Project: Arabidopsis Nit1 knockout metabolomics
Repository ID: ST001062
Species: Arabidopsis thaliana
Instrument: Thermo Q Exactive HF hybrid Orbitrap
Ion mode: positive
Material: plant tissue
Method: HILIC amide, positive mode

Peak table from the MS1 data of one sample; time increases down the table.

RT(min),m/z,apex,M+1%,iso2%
8.89,217.0823,9.1e5,-,-
8.90,348.0708,6.6e6,15,-
8.91,232.1199,1.5e6,-,-
8.92,301.1146,2.1e6,-,-
8.92,141.0005,2.1e6,-,-
8.93,244.2023,1.7e6,-,-
8.93,161.1398,1.7e6,-,-
8.93,187.1444,1.3e6,-,-
8.93,172.0717,9.7e5,-,-
8.93,166.0712,9.4e5,-,-
8.93,277.1874,9.1e5,-,-
8.94,100.0758,8.0e6,-,-
8.94,74.0965,2.5e6,-,-
8.94,206.0120,1.1e6,-,-
8.95,337.1245,3.5e6,17,-
8.95,289.1511,2.4e6,-,-
8.95,77.0211,9.9e5,-,-
8.95,214.0778,9.8e5,-,-
8.96,158.0272,6.0e6,6,-
8.96,286.1136,2.3e6,-,-
8.96,168.9898,1.9e6,-,-
8.96,615.1757,1.3e6,12,-
8.96,176.1032,9.8e5,-,-
8.97,258.1104,6.5e6,9,-
8.97,170.0926,3.5e6,-,-
8.97,330.0735,1.4e6,-,-
8.97,218.1138,1.2e6,-,-
8.98,88.0758,5.8e6,6,-
8.98,251.0699,3.1e6,10,-
8.98,102.0551,1.6e6,-,-
8.99,100.0759,7.7e6,-,-
8.99,231.0979,4.0e6,12,-
8.99,198.0892,3.7e6,8,-
8.99,133.0608,3.5e6,6,-
8.99,84.0445,3.2e6,-,-
8.99,325.0436,1.8e6,-,-
8.99,425.1771,1.2e6,13,-
8.99,321.1296,9.6e5,-,-
8.99,170.0578,3.8e6,3,-
8.99,118.0864,2.6e6,-,-
8.99,256.1296,1.5e6,-,-
8.99,202.1261,1.5e6,-,-
8.99,353.1559,1.5e6,-,-
8.99,194.1542,1.4e6,-,-
8.99,287.1829,1.1e6,-,-
8.99,266.1238,9.1e5,-,-
8.99,309.1085,8.9e5,-,-
9.00,164.0742,1.2e6,-,-
9.00,301.1622,1.0e6,-,-
9.01,100.0758,7.8e6,6,-
9.01,266.0749,1.4e6,-,-
9.01,156.0421,1.3e6,-,-
9.01,245.0901,1.2e6,-,-
9.01,199.1317,5.1e6,21,-
9.01,61.0219,1.2e6,-,-
9.02,188.1508,8.1e6,7,-
9.02,76.0394,1.3e6,-,-
9.02,132.0479,1.2e6,-,-
9.03,187.0714,7.6e6,8,-
9.03,206.1522,4.1e6,31,-
9.03,212.1049,3.2e6,7,-
9.03,746.2359,1.5e6,46,-
9.03,120.0657,1.2e6,-,-
9.03,74.0601,9.3e5,-,-
9.04,100.0758,7.9e6,-,-
9.04,353.1240,3.4e6,-,-
9.04,339.1086,2.1e6,-,-
9.04,118.0652,2.1e6,-,-
9.04,166.0711,1.3e6,-,-
9.04,189.1599,1.1e6,-,-
9.04,206.0553,1.7e6,-,-
9.04,222.0294,1.7e6,-,-
9.04,381.1553,1.0e6,-,-
9.05,233.1610,6.6e6,-,-
9.05,492.1959,2.6e6,9,-
9.05,371.2421,1.7e6,-,-
9.05,550.2057,1.2e6,-,-
9.05,91.7847,9.8e5,-,-
9.06,346.1725,8.9e5,-,-
9.07,181.0620,1.6e6,-,-
9.07,187.1609,1.5e6,-,-
9.07,321.1295,6.5e6,14,-
9.07,304.1506,4.6e6,-,-
9.07,91.0583,4.2e6,-,-
9.07,136.0574,2.7e6,-,-
9.07,175.1190,1.6e6,-,-
9.07,91.7829,1.4e6,-,-
9.07,104.1071,1.4e6,-,-
9.07,262.0511,1.3e6,-,-
9.07,156.0769,1.1e6,-,-
9.07,365.1672,1.1e6,-,-
9.07,234.1642,9.8e5,-,-
9.08,124.9999,4.9e6,-,-
9.08,185.0709,4.4e6,-,-
9.08,119.0532,2.7e6,-,-
9.08,70.0289,1.3e6,-,-
9.09,260.1972,4.8e6,-,-
9.09,296.1608,3.3e6,-,-
9.09,86.0965,2.1e6,-,-
9.09,135.0420,1.5e6,-,-
9.09,184.7600,1.1e6,-,-
9.09,183.3906,1.0e6,-,-
9.09,157.0609,9.9e5,-,-
9.09,369.2499,7.1e6,28,-
9.09,305.1458,2.2e6,-,-
9.09,146.0813,1.6e6,-,-
9.10,185.1285,6.1e6,25,-
9.10,323.1088,2.6e6,-,-
9.10,233.6550,1.4e6,-,-
9.11,72.0809,5.3e6,-,-
9.11,60.0560,1.9e6,-,-
9.11,66.0684,2.9e6,-,-
9.11,261.0543,1.7e6,-,-
9.11,359.2282,1.5e6,-,-
9.11,97.0762,9.9e5,-,-
9.12,273.1084,4.3e6,11,-
9.12,77.2806,3.6e6,-,-
9.12,343.2343,2.5e6,-,-
9.12,163.0715,2.4e6,-,-
9.12,219.0978,2.4e6,-,-
9.12,77.2820,2.2e6,-,-
9.12,258.1452,2.0e6,-,-
9.12,174.1603,1.8e6,-,-
9.13,98.9843,8.1e6,-,-
9.13,172.1208,3.7e6,-,-
9.13,321.1775,1.2e6,-,-
9.14,130.0864,3.9e6,-,-
9.14,142.0265,3.0e6,-,-
9.14,358.2105,1.5e6,-,-
9.14,176.1413,1.1e6,-,-
9.15,252.1078,3.5e6,11,-
9.15,190.1319,2.9e6,-,-
9.15,258.1563,1.9e6,-,-
9.15,372.2008,1.9e6,-,-
9.15,188.1509,1.1e6,-,-
9.15,410.1648,1.0e6,-,-
9.15,270.1005,1.0e6,-,-
9.15,360.1505,1.8e6,-,-
9.16,100.0758,7.4e6,-,-
9.16,128.0707,4.5e6,-,-
9.17,321.1295,7.8e6,15,-
9.17,190.1574,5.2e6,-,-
9.17,84.0809,2.8e6,5,-
9.17,344.1345,9.9e5,-,-
9.18,88.0758,4.7e6,-,-
9.18,233.1611,1.1e6,-,-
9.19,100.0758,7.4e6,-,-
9.19,259.0928,4.8e6,10,-
9.19,220.0819,4.3e6,11,-
9.19,222.0610,2.3e6,-,-
9.19,124.0960,1.4e6,-,-
9.19,199.1888,1.3e6,-,-
9.19,244.1660,1.9e6,-,-
9.20,250.0924,5.6e6,13,-
9.20,290.0987,2.8e6,-,-
9.20,238.0923,2.5e6,12,-
9.20,180.0880,1.7e6,-,-
9.20,256.1295,1.6e6,-,-
9.20,266.0874,1.5e6,-,-
9.20,204.0869,1.4e6,-,-
9.20,76.0394,1.1e6,-,-
9.21,434.1875,1.8e6,-,-
9.21,129.0660,1.1e6,-,-
9.22,256.0853,4.9e6,-,-
9.23,84.0445,2.8e6,-,-
9.23,395.1301,2.7e6,15,-
9.24,292.1030,6.8e6,-,-
9.24,305.1459,6.6e6,12,-
9.24,260.1720,2.7e6,-,-
9.24,235.0928,1.8e6,-,-
9.24,298.1041,9.6e5,-,-
9.24,262.1037,9.6e5,-,-
9.24,331.1504,9.1e5,-,-
9.24,88.0758,5.4e6,-,-
9.24,184.0660,2.0e6,-,-
9.24,288.1194,1.1e6,-,-
9.24,231.0979,1.0e6,-,-
9.25,492.1928,2.3e6,20,-
9.25,247.1403,1.8e6,8,-
9.25,522.2035,1.2e6,19,-
9.25,344.1948,9.8e5,-,-
9.26,263.0877,5.5e6,-,-
9.26,293.0983,4.9e6,13,-
9.26,118.0864,2.7e6,-,-
9.26,338.1561,2.1e6,15,-
9.26,475.1663,9.6e5,-,-
9.27,292.1692,1.2e6,-,-
9.27,367.1397,9.5e5,-,-
9.27,263.1717,2.9e6,11,-
9.27,431.2617,2.0e6,24,-
9.31,165.0737,5.2e6,-,-
9.31,84.0445,3.9e6,4,-
9.31,74.0601,3.5e6,-,-
9.31,347.1405,2.3e6,11,-
9.31,111.0747,1.3e6,-,-
9.31,103.0521,1.1e6,-,-
9.31,100.0758,7.4e6,-,-
9.31,74.0238,3.2e6,-,-
9.31,327.1410,9.3e5,-,-
9.33,295.0598,3.6e6,-,-
